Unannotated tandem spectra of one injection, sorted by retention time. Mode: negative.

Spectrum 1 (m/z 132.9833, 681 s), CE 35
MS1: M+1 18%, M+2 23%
Mass	132.9834	74.9926	93.0002	74.9897	65.0134	91.0289
height	1000	83	24	11	7	6

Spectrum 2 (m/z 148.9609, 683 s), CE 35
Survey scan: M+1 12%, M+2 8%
Mass	148.9609	74.9926	106.0398	75.9933	90.9324	90.9701	81.0481
height	1000	604	30	30	21	14	13

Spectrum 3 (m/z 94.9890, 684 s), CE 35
Mass	76.9689	78.9579	94.9891
height	1000	153	96

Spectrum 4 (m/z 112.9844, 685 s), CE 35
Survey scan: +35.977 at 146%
Mass	68.9946	112.9845
height	1000	58

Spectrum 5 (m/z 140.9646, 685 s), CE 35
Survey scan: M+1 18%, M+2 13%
Mass	74.9926	63.9613
height	1000	44

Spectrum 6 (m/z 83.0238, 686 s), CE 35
Mass	83.0238	65.0133	77.9473	56.0004
height	1000	9	6	6

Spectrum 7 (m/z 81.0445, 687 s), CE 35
Mass	81.0446	65.0133	64.0181	65.0985	52.9987	60.0482	52.9207
height	1000	184	52	12	8	8	8

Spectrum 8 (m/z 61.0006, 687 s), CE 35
Mass	60.9919
height	1000

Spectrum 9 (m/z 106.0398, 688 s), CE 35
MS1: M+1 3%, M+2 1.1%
Mass	106.0399	65.0133	64.0181	59.9953	103.9191	79.0289	102.9225
height	1000	135	104	22	6	6	6

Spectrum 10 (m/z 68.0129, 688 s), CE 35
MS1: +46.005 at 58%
Mass	68.0130	50.0024	65.9974	52.8446	62.9189	65.2818
height	1000	358	20	13	11	11

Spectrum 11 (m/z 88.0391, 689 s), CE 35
Mass	88.0392	74.0432	70.9265	73.9671	70.9732
height	1000	10	10	9	9

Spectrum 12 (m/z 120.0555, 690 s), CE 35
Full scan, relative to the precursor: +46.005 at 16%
Mass	120.0557	79.0289	65.0134	111.9341	105.0320	52.0114	70.9675	59.9798	74.0403
height	1000	32	28	17	17	16	15	15	14

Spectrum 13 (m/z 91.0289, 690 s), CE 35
Mass	91.0290	74.9896	50.0025	59.9661	64.0182	64.0056	82.9362
height	1000	456	240	54	35	23	19

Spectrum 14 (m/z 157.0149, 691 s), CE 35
Mass	157.0152	90.9702	93.0527	130.0401	74.9926	133.9841	92.0494	115.0290	65.0134	79.9799	134.9808	91.0290	89.0134	78.9721	132.9833	93.9591	116.0243	113.0596
height	1000	752	658	306	281	261	181	106	106	58	53	46	45	44	25	25	23	18

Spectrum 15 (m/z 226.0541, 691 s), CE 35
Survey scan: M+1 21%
Mass	57.0334	156.0117	226.0549	78.9579	141.0007	171.0057	92.0494	96.9685	152.0109	152.9950	93.0335	63.9613	64.9692	199.0617	70.9704
height	1000	876	503	379	293	226	83	77	70	67	43	39	35	32	21

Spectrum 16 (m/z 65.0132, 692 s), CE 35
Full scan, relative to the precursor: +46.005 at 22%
Mass	65.0133	64.0055	64.9691	63.9612
height	1000	25	10	7

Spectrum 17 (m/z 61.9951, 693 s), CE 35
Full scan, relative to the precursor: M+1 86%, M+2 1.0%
Mass	61.9872	61.9952
height	1000	224

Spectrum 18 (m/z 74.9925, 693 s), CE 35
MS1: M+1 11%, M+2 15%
Mass	74.9926
height	1000

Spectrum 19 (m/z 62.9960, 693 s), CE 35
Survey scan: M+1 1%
Mass	62.9962
height	1000

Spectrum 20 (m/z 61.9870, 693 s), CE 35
Mass	61.9872	61.9952
height	1000	218

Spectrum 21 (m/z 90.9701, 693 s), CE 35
Mass	90.9702	74.9896	50.0025	59.9661	64.0181	81.9213
height	1000	169	47	15	14	7

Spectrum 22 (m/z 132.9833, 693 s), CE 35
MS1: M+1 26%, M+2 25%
Mass	132.9833	74.9926	93.0001	65.0133	91.0289	106.0399	67.0289
height	1000	82	23	18	11	11	5

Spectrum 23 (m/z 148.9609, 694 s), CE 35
Mass	148.9610	74.9926	106.0399	75.9934	90.9322
height	1000	567	33	16	15

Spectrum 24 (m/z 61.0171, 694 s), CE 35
Mass	60.9919
height	1000

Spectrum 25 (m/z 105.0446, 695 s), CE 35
Mass	105.0447	64.0181	65.0133	75.0268	98.8520	58.0362	59.9902	74.0543	77.9167
height	1000	281	43	17	17	16	16	15	15

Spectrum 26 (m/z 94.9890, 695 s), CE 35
Mass	76.9689	78.9579	94.9890
height	1000	97	62

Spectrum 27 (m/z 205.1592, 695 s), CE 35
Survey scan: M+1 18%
Mass	205.1594	189.1281
height	1000	7

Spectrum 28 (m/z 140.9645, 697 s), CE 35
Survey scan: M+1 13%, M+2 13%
Mass	74.9926	63.9613	140.9647
height	1000	71	22

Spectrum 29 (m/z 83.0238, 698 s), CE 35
Mass	83.0239	65.0133
height	1000	9

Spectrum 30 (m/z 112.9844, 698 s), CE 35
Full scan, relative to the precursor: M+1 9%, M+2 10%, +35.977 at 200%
Mass	68.9946	112.9844	71.0237
height	1000	40	22

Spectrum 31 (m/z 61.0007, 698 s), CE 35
Mass	60.9919
height	1000

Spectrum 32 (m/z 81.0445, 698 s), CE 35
Mass	81.0447	65.0134	64.0181	78.9578	60.9227	60.8961
height	1000	182	48	8	7	7

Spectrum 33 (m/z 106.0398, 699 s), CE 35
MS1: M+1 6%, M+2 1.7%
Mass	106.0399	65.0133	64.0181	59.9953	79.0291
height	1000	137	109	16	9

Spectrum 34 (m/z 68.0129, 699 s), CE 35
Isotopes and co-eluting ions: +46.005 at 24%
Mass	68.0130	50.0024	65.9974
height	1000	331	30

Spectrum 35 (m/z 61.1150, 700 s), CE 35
Mass	60.9919
height	1000

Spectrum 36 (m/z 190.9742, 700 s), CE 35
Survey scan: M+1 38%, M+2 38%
Mass	190.9743	164.9387	132.9835	150.9585	90.9702	108.0557
height	1000	25	13	10	9	6

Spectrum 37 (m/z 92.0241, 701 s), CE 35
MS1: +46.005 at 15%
Mass	65.0133	92.0242	50.0024	75.9891	51.0057
height	1000	801	66	37	34

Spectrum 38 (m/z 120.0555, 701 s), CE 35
Mass	120.0556	65.0133	79.0290	61.9872	70.9261	62.9044
height	1000	37	29	22	15	13

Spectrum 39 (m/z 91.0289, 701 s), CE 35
Mass	91.0290	74.9896	50.0024	59.9661	64.0181
height	1000	683	236	57	37

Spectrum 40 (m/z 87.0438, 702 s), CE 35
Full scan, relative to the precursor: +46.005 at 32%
Mass	87.0439	59.0345	63.0568	74.1081
height	1000	33	33	32

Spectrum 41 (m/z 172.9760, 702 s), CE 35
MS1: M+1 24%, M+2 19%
Mass	132.9834	172.9761	154.9466	74.9926	132.0557	90.9702	111.0442	129.0547	85.0647	146.0351	65.0133	91.0290	155.0340	119.0239	131.0353	67.0289	105.0446	137.0236	133.9839	146.0716	106.0400	76.9689
height	1000	937	790	500	139	101	90	73	69	63	49	43	37	34	33	28	27	27	26	26	25	25

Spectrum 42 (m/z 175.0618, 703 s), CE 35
Mass	148.9610	134.9808	74.9926	175.0618	76.9901	134.9694	100.0028	156.9434	134.0352	65.0133	133.0399	133.0511	113.0597	143.0453	152.9703	149.9616	148.0507	132.0558	75.9934	156.9504	106.0402	132.9835
height	1000	487	375	133	122	101	92	92	88	72	67	66	63	60	54	46	46	42	39	37	37	33

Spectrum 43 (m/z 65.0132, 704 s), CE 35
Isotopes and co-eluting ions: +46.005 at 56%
Mass	65.0133	64.0055	64.9691
height	1000	26	13

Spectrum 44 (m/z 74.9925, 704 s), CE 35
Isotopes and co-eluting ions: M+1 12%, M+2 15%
Mass	74.9926
height	1000

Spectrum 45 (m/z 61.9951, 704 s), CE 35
Mass	61.9872	61.9952
height	1000	233

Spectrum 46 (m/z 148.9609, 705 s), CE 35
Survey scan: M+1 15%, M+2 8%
Mass	148.9610	74.9926	106.0400	90.9322	75.9934	90.9702
height	1000	648	16	15	15	14

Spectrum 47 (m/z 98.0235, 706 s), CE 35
Mass	98.0236	50.0130	54.8950
height	1000	26	25

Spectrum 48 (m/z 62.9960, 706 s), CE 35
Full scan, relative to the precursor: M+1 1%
Mass	62.9962
height	1000

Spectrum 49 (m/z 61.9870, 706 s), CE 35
Mass	61.9872	61.9952
height	1000	238

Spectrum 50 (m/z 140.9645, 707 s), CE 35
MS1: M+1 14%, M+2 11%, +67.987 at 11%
Mass	74.9926	63.9613	75.9934
height	1000	68	21

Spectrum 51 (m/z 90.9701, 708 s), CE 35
Mass	90.9702	74.9896	50.0024	59.9661	59.0128	64.0180	79.9859
height	1000	131	56	12	7	7	6

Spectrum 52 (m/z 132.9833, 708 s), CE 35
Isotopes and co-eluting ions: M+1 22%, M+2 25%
Mass	132.9834	74.9926	93.0002	91.0289	65.0133	106.0399
height	1000	92	18	12	9	8

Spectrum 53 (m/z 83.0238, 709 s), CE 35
Mass	83.0239	65.0133	56.0004
height	1000	14	9

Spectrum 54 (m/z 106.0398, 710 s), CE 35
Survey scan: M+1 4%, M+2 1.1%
Mass	106.0399	65.0133	64.0181	59.9953	79.0290
height	1000	137	104	12	6

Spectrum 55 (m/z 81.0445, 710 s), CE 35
Mass	81.0446	65.0133	64.0181	78.9577	73.9827	67.9242	67.9443
height	1000	184	48	16	9	8	8

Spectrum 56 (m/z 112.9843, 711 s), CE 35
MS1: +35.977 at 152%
Mass	68.9946	112.9846
height	1000	41

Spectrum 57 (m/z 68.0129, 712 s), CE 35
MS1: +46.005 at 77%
Mass	68.0130	50.0024	65.9974	50.9866
height	1000	374	35	8

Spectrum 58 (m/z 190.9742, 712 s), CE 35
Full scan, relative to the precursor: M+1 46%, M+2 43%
Mass	190.9743	164.9388	132.9833	150.9584	90.9702
height	1000	23	16	9	7

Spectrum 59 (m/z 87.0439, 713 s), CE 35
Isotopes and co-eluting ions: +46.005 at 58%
Mass	87.0439	74.7752	74.7276	51.2985	51.3486	74.8241	74.6182	51.1634
height	1000	44	39	31	31	30	29	24

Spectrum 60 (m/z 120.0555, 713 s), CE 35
Mass	120.0556	79.0289	61.9872	65.0134	93.0083	112.1016
height	1000	35	29	29	24	14

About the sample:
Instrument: Q Exactive
Study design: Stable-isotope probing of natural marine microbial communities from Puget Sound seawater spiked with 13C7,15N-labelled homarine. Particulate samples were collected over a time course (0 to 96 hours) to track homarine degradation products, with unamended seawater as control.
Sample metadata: material: standard mix of compounds in water; run type: standard; method: HILIC negative mode DDA; chromatography: HILIC; SeQuant ZIC- pHILIC (150 x 2.1mm,5um); sample source: Standards
Dataset: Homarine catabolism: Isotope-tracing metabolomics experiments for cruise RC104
